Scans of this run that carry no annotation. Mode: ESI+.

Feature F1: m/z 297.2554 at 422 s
strong (>30%): 95.090 169.130
medium (5-30%): 67.058 79.060 81.074 91.059 93.075 105.075 107.091 109.107 119.089 121.107 123.123 127.116 135.123 137.139 149.139 153.135 155.150 170.134 279.244
weak (<5%): 97.070 97.106 133.107 169.166 215.034 251.249 261.230

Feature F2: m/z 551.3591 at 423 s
strong (>30%): 551.356
medium (5-30%): 89.064 121.070 133.092 177.120 247.216 548.348 548.849 549.349
weak (<5%): 73.033 80.059 85.106 102.073 124.087 135.089 144.082 147.087 149.104 165.098 166.098 248.222 291.243 363.194 407.222 451.248 495.281 549.676 549.850

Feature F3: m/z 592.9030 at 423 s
strong (>30%): 89.064 121.070 133.092 177.120 247.216 291.244
medium (5-30%): 85.105 87.049 102.072 124.087 135.086 144.084 146.100 147.087 149.103 155.106 163.117 165.098 166.098 188.114 209.127 221.149 261.231 292.250 363.192 407.222 451.249 495.277

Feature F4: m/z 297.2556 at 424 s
strong (>30%): 183.146
medium (5-30%): 81.074 93.074 95.090 107.091 109.107 121.107 123.122 135.123 169.130 169.166 184.149 251.247
weak (<5%): 97.106 141.134 151.155 170.171

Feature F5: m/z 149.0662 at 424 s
strong (>30%): 105.039
medium (5-30%): 77.042 95.054 106.045 149.066

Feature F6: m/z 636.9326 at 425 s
strong (>30%): 89.064 121.070 133.092 144.085 177.121 247.217 291.245 337.121
medium (5-30%): 85.105 87.049 102.073 135.087 147.086 149.104 165.099 166.098 188.112 209.127 221.148 292.250 338.121 353.216 371.228 407.222 451.250 495.279 633.448 634.450

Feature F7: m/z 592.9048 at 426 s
strong (>30%): 89.064 121.071 133.092 144.084 177.121 183.147 247.218 279.245 291.246 451.250
medium (5-30%): 71.090 85.106 87.049 102.073 124.087 146.101 147.088 149.103 155.106 165.099 166.099 221.149 251.250 297.255 407.221 495.281 589.425 590.427

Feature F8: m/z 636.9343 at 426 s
strong (>30%): 89.065 133.092 177.120 247.217 291.245 337.121 338.124 353.216 371.227
medium (5-30%): 85.106 121.070 135.088 144.084 147.087 149.102 165.097 166.098 188.112 221.147 335.208 357.248 372.232 375.260 407.224 451.249 617.456 633.449 634.455

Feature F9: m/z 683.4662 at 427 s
strong (>30%): 683.466
medium (5-30%): 133.093 365.156 366.158
weak (<5%): 85.107 89.064 121.071 144.085 147.088 149.104 165.099 166.099 177.122 221.151 247.216 261.232 291.246 337.121 338.125 341.283 367.159 369.188 407.224 451.252 495.280 680.439 680.941 681.431

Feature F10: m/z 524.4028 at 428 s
strong (>30%): 184.084
medium (5-30%): 104.113 125.007 185.088 341.326 524.403
weak (<5%): 86.102 506.391

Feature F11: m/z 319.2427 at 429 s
strong (>30%): 303.203
medium (5-30%): 95.088 105.074 107.092 109.108 121.108 135.124 149.066 150.073 151.077 185.062 251.098 285.189 303.128 304.202 319.241

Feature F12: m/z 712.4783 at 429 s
strong (>30%): 712.474
medium (5-30%): 89.065 133.093 177.124 261.237 305.265 709.469 709.542 709.965
weak (<5%): 87.050 121.072 144.085 147.089 155.108 165.100 166.102 188.115 210.130 221.151 262.244 363.194 365.157 407.228 451.255 495.285 708.537 710.475 710.541

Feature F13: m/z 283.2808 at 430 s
strong (>30%): 69.075 81.075 83.091 93.076 95.092 97.071 97.107 107.092 109.108 121.109 135.125 139.120 149.142 163.158
medium (5-30%): 67.060 79.060 83.055 85.107 91.060 111.087 111.124 123.124 125.104 153.137 167.154 177.174 191.192 247.257

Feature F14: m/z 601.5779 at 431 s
strong (>30%): 247.258 265.269 283.281
medium (5-30%): 121.109 125.104 129.099 135.125 139.120 143.115 149.142 153.137 157.132 163.158 167.153 171.148 177.175 181.170 185.165 191.191 195.187 199.182 209.203 213.198 227.215 248.261 266.273 284.285
weak (<5%): 97.108

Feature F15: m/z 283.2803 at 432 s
strong (>30%): 69.075 79.060 81.076 83.091 93.076 95.092 97.071 97.107 107.092 109.108 111.087 121.109 125.103 135.125 139.120 149.142 163.158
medium (5-30%): 67.060 83.055 85.107 111.124 123.124 136.128 153.137 167.153 177.174 191.191 247.257

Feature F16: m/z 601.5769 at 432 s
strong (>30%): 247.257 265.269 283.281
medium (5-30%): 97.107 125.104 135.125 139.120 143.115 149.142 153.137 157.132 163.158 167.153 171.148 177.175 181.170 185.165 191.191 195.187 199.182 209.202 213.198 227.214 233.093 248.260 266.272 284.284 381.117

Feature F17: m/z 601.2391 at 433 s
strong (>30%): 283.280 601.239
medium (5-30%): 153.136 233.092 247.257 265.268 284.283 381.116 479.196
weak (<5%): 125.104 135.125 139.120 149.141 157.132 163.158 167.152 177.174 181.169 185.165 191.190 195.185 199.180 209.203 213.198 248.260 266.271 382.120 480.199

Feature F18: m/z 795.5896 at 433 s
strong (>30%): 795.590
weak (<5%): 89.064 133.094 177.122 792.640 793.524 793.568 794.025

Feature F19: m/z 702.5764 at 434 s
strong (>30%): 89.065 133.094 177.122 702.577
medium (5-30%): 85.107 87.050 99.124 113.139 117.097 121.071 127.156 131.079 134.096 175.106 178.127 187.034 221.151 261.237 265.180 271.099 271.279 315.307 365.157 451.252 503.334 685.549 686.550 699.453

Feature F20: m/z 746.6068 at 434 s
strong (>30%): 89.065 133.094 177.122 746.606
medium (5-30%): 85.107 117.098 131.078 134.098 178.126 221.151 265.181 271.278 315.308 729.578 730.584
weak (<5%): 87.049 99.122 113.140 127.155 175.106

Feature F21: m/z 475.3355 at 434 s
strong (>30%): 472.326 472.827 473.373 475.334
medium (5-30%): 89.066 133.093 177.122 303.202 322.243
weak (<5%): 80.061 149.020 154.096 217.139 223.072 251.097 322.750 359.229 377.241 473.830

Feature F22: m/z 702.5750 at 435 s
strong (>30%): 89.065 133.093 177.122 702.576
medium (5-30%): 71.090 85.106 99.124 111.124 113.138 127.155 134.097 221.150 265.178 271.278 315.306 365.157 503.335 685.549 686.556
weak (<5%): 117.097 175.107 183.221 309.206

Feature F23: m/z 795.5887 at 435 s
strong (>30%): 795.589
weak (<5%): 89.065 133.093 177.122 792.508 792.633 793.018 793.522 794.020

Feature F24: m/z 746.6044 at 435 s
strong (>30%): 89.065 133.093 177.122 729.577 746.604
medium (5-30%): 85.107 113.139 117.098 127.155 131.077 134.096 161.126 175.105 178.126 221.150 227.251 265.180 271.277 315.307 547.359 730.578
weak (<5%): 99.122 183.221

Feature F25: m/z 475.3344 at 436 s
strong (>30%): 472.325 473.371 475.333
medium (5-30%): 89.066 133.094 177.122 472.825

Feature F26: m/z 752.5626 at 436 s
strong (>30%): 752.564
weak (<5%): 749.492 749.990

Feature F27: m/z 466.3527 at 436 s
strong (>30%): 294.330
medium (5-30%): 89.064 133.093 155.019 295.333 312.341 392.314 463.327 466.352
weak (<5%): 448.341 464.328

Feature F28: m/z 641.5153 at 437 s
strong (>30%): 89.064 133.093 177.121 639.429
medium (5-30%): 71.090 85.106 87.050 113.137 117.098 121.072 127.158 131.077 147.089 163.084 166.098 178.123 183.221 221.146 261.234 283.190 339.237 357.251 406.281 406.775 639.920
weak (<5%): 99.122 102.072 451.256

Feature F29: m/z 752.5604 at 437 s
strong (>30%): 752.560
weak (<5%): 749.490

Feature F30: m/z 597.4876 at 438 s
strong (>30%): 89.064 133.092 177.121 595.406
medium (5-30%): 71.090 85.105 87.048 90.068 107.075 117.096 121.070 149.065 163.085 183.220 221.150 233.090 261.235 265.266 283.278 341.326 362.248 381.118 415.279 479.191 595.889
weak (<5%): 113.138 144.085 305.264

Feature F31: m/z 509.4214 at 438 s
strong (>30%): 89.062 133.090 177.117 507.343
medium (5-30%): 69.074 71.090 85.105 87.046 90.067 97.105 104.111 105.035 125.100 131.076 134.092 135.122 149.064 184.078 283.184 289.174 327.210 328.223 333.201 340.233 375.212 377.225 415.192 419.229

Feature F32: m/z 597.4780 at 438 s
strong (>30%): 89.063 133.090 177.119
medium (5-30%): 71.089 85.104 87.048 117.095 127.152 134.090 144.083 149.065 163.080 178.122 221.147 233.086 341.317 381.104 595.389 595.879
weak (<5%): 90.066 111.121 113.136 121.071 131.076 261.233 283.267 315.301 415.267

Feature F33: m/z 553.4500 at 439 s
strong (>30%): 89.063 133.091 177.118 184.078
medium (5-30%): 71.088 85.105 87.046 104.111 111.119 113.137 127.150 134.094 221.145 327.212 333.199 371.245 384.762 550.400 551.372 551.850
weak (<5%): 131.073 261.230 289.172 377.224

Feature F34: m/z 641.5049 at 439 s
strong (>30%): 89.063 133.090 177.119
medium (5-30%): 85.104 87.048 113.136 117.094 134.094 178.123 221.149 315.299 459.295 639.410 639.909
weak (<5%): 71.089 97.104 107.076 127.152 183.219 227.243 265.174 271.274 357.245

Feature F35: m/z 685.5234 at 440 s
strong (>30%): 89.062 133.089 177.116
medium (5-30%): 71.088 85.103 87.047 113.135 117.093 127.150 131.072 134.092 183.215 221.143 315.294 355.290 503.317 682.416 682.920 683.434 683.923
weak (<5%): 107.074 111.120 175.099 178.119 265.171 384.250 619.448 685.516

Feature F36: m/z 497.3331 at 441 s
strong (>30%): 497.331
medium (5-30%): 89.062 133.088 177.117 494.321 494.825 495.327
weak (<5%): 85.104 103.041 124.086 144.079 166.095 184.077 207.060 221.144 251.085 277.104 277.224 333.197 377.225 443.339 472.311 495.827

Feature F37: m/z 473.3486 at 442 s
strong (>30%): 473.354
medium (5-30%): 133.089
weak (<5%): 85.105 89.062 105.038 117.092 124.083 144.081 149.062 177.115 207.060 233.073 240.119 251.083 277.099 289.167 296.196 318.211 318.710 321.125 333.199 373.227 377.223 450.297 471.335

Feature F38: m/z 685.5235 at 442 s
strong (>30%): 89.062 133.088 177.115
medium (5-30%): 85.103 87.044 99.119 113.135 117.093 134.090 178.121 183.214 221.141 315.299 341.274 355.291 371.194 387.226 450.297 636.424 682.411 682.455 683.433 683.930
weak (<5%): 83.090 90.067 127.151 161.120 175.099

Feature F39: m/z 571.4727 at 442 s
strong (>30%): 89.062 133.088 177.115
medium (5-30%): 71.088 85.103 113.135 117.093 127.150 134.092 178.119 183.215 221.143 271.269 371.234 553.442 554.444
weak (<5%): 99.121 111.119 265.171 283.181 315.297 327.206

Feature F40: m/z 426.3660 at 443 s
strong (>30%): 85.030 309.285 426.365
medium (5-30%): 89.063 144.105 207.060 233.074 251.085 265.258 274.187 277.100 321.128 355.225 367.295 373.231 406.266 406.763
weak (<5%): 85.105 109.102 121.103 133.088 135.119 149.136 181.043 205.096 218.105 339.232 365.150

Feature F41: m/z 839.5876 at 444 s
strong (>30%): 839.588
weak (<5%): 89.062 133.089 835.630 836.637

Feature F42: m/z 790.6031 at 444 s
strong (>30%): 89.062 133.088 177.116 790.603
medium (5-30%): 87.046 99.119 117.093 127.151 131.073 134.092 175.100 178.120 183.214 221.143 227.242 265.169 271.269 309.196 315.295 773.578 774.582
weak (<5%): 71.088 85.104 113.136 141.167 161.121 591.370

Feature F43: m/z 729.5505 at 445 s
strong (>30%): 89.062 133.089 177.116
medium (5-30%): 71.087 85.103 87.047 99.118 113.136 117.094 127.151 134.092 175.101 183.215 221.141 227.241 271.269 315.295 663.483 727.454
weak (<5%): 111.119 131.073 265.173 680.444 695.414 726.495

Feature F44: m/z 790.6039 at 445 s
strong (>30%): 89.062 133.089 177.116 790.605
medium (5-30%): 85.103 113.135 117.094 127.150 131.074 134.092 161.120 175.100 178.118 183.214 221.144 227.242 265.170 271.268 315.295 501.270 591.368 773.577 774.583
weak (<5%): 87.045 99.118 141.167 309.196

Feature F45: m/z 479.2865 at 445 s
strong (>30%): 137.002 219.009
medium (5-30%): 89.062 133.089 177.116 191.014 193.066 200.999 220.013 237.021 275.073 293.086 349.149

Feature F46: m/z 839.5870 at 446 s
strong (>30%): 839.587
weak (<5%): 89.063 133.089 177.116 501.268 723.469 836.649 837.529

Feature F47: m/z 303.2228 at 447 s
strong (>30%): 71.015 89.025
medium (5-30%): 145.090
weak (<5%): 99.009

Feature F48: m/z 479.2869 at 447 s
strong (>30%): 137.002 219.009
medium (5-30%): 85.104 89.062 133.089 147.021 155.013 177.115 191.014 200.999 220.014 237.018 275.072 283.181 293.085 349.150 476.321 477.328
weak (<5%): 193.067 195.127 465.389 476.822

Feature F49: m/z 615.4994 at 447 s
strong (>30%): 89.062 133.089 177.116
medium (5-30%): 85.104 113.134 117.093 127.152 134.091 183.214 221.143 227.243 271.270 315.296 325.205 415.262 597.470 598.473 615.499
weak (<5%): 71.088 99.119 131.073 178.120 265.170

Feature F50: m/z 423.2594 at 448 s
strong (>30%): 152.998 162.983 180.993
medium (5-30%): 134.987 199.004 237.057
weak (<5%): 181.997

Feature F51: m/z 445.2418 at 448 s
strong (>30%): 443.344 445.242
medium (5-30%): 179.072 259.040 315.103 333.114 389.178

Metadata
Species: Homo sapiens
Instrument: maXis
Study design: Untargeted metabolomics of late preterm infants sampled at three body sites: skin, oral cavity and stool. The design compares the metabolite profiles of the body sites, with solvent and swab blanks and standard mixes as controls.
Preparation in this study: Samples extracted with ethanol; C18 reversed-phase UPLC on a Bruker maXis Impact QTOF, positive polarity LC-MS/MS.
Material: feces
Method: C18 RP-UPLC maXis Impact positive mode
Clinical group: healthy late preterm infant
Tags: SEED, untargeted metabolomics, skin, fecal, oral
